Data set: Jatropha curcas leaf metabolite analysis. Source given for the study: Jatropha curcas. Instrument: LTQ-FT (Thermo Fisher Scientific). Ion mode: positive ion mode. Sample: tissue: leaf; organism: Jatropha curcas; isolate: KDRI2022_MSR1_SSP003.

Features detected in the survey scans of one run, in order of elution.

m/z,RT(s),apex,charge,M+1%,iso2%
377.042,2756,1.5e4,-,-,-
379.039,2756,1.0e4,-,-,-
311.001,2756,5.1e3,-,-,-
405.208,2756,3.4e3,-,-,-
405.459,2756,3.1e3,-,-,-
311.995,2759,1.3e4,-,-,-
405.196,2759,3.4e3,2,46,-
1018.596,2763,8.8e3,1,57,-
309.004,2763,7.1e3,-,-,-
1023.552,2763,5.7e3,-,-,-
374.549,2763,2.7e3,3,55,-
393.214,2765,3.3e3,-,-,-
393.225,2768,1.8e4,1,20,-
304.641,2768,4.8e3,-,-,-
1002.601,2770,1.0e4,1,52,-
1007.557,2770,7.6e3,-,-,-
541.282,2772,5.5e3,-,-,-
832.399,2774,3.2e3,-,-,-
1124.538,2774,2.7e3,-,-,-
991.562,2774,2.6e3,-,-,-
518.306,2776,4.7e3,1,32,-
305.136,2776,2.8e3,-,-,-
236.184,2778,1.1e4,-,-,-
540.306,2780,6.3e3,1,36,-
304.634,2780,3.6e3,-,-,-
236.185,2783,7.1e3,-,-,-
347.217,2785,9.8e3,-,-,-
293.211,2785,4.2e3,-,-,-
311.001,2787,3.6e3,-,-,-
405.208,2787,3.4e3,-,-,-
311.995,2789,1.2e4,-,-,-
348.222,2789,6.7e3,-,-,-
369.201,2789,6.1e3,-,-,-
342.264,2789,5.7e3,-,-,-
275.200,2789,2.7e3,-,-,-
693.432,2791,1.0e4,-,-,-
347.211,2791,7.0e3,1,28,-
307.227,2791,4.0e3,-,-,-
325.238,2791,3.8e3,-,-,-
304.641,2793,4.6e3,-,-,-
715.414,2793,4.2e3,-,-,-
347.223,2793,3.1e3,-,-,-
377.042,2795,1.3e4,-,-,-
561.840,2795,1.2e4,1,27,-
1139.654,2795,9.4e3,-,-,-
469.354,2795,3.7e3,1,46,-
405.459,2795,2.9e3,-,-,-
380.032,2797,2.1e4,1,23,-
534.364,2797,1.2e4,1,22,-
379.039,2797,9.2e3,-,-,-
539.319,2797,8.4e3,1,34,-
541.282,2797,4.8e3,-,-,-
1127.691,2797,3.8e3,-,-,-
374.549,2797,2.8e3,3,65,-
405.196,2797,2.7e3,-,-,-
811.905,2801,3.0e3,-,-,-
561.825,2803,2.7e3,-,-,-
380.032,2806,1.5e4,-,-,-
311.995,2806,1.0e4,-,-,-
405.447,2806,2.8e3,-,-,-
1140.658,2808,6.3e3,-,-,-
304.641,2808,4.0e3,-,-,-
877.495,2808,2.8e3,-,-,-
236.184,2815,9.5e3,-,-,-
856.544,2815,6.0e3,1,27,-
347.220,2817,1.2e4,1,20,-
342.264,2817,3.1e3,-,-,-
861.499,2819,5.0e3,1,67,-
363.215,2819,4.9e3,-,-,-
304.634,2819,3.1e3,-,-,-
374.549,2819,2.7e3,-,-,-
541.281,2829,3.1e3,-,-,-
271.189,2841,4.4e3,-,-,-
311.001,2841,4.1e3,-,-,-
1126.689,2846,1.4e4,-,-,-
380.022,2846,3.9e3,1,28,-
1126.656,2846,3.5e3,-,-,-
380.032,2848,1.6e4,-,-,-
311.995,2848,1.0e4,-,-,-
469.354,2848,3.6e3,-,-,-
304.634,2848,3.0e3,-,-,-
309.004,2850,5.0e3,-,-,-
747.430,2864,7.9e3,-,-,-
742.475,2864,6.9e3,1,46,-
763.425,2864,4.2e3,-,-,-
843.488,2864,3.0e3,-,-,-
1141.660,2864,3.0e3,-,-,-
1125.732,2864,3.0e3,-,-,-
758.470,2864,2.9e3,-,-,-
380.032,2867,1.5e4,-,-,-
561.840,2867,1.2e4,2,71,-
379.039,2867,7.2e3,1,16,-
304.641,2867,4.2e3,2,45,-
304.634,2869,3.1e3,-,-,-
540.612,2872,7.4e3,-,-,-
705.450,2879,2.8e3,-,-,-
377.042,2881,8.5e3,-,-,-
311.995,2881,6.4e3,1,31,-
236.184,2886,8.6e3,-,-,-
541.282,2888,2.8e3,-,-,-
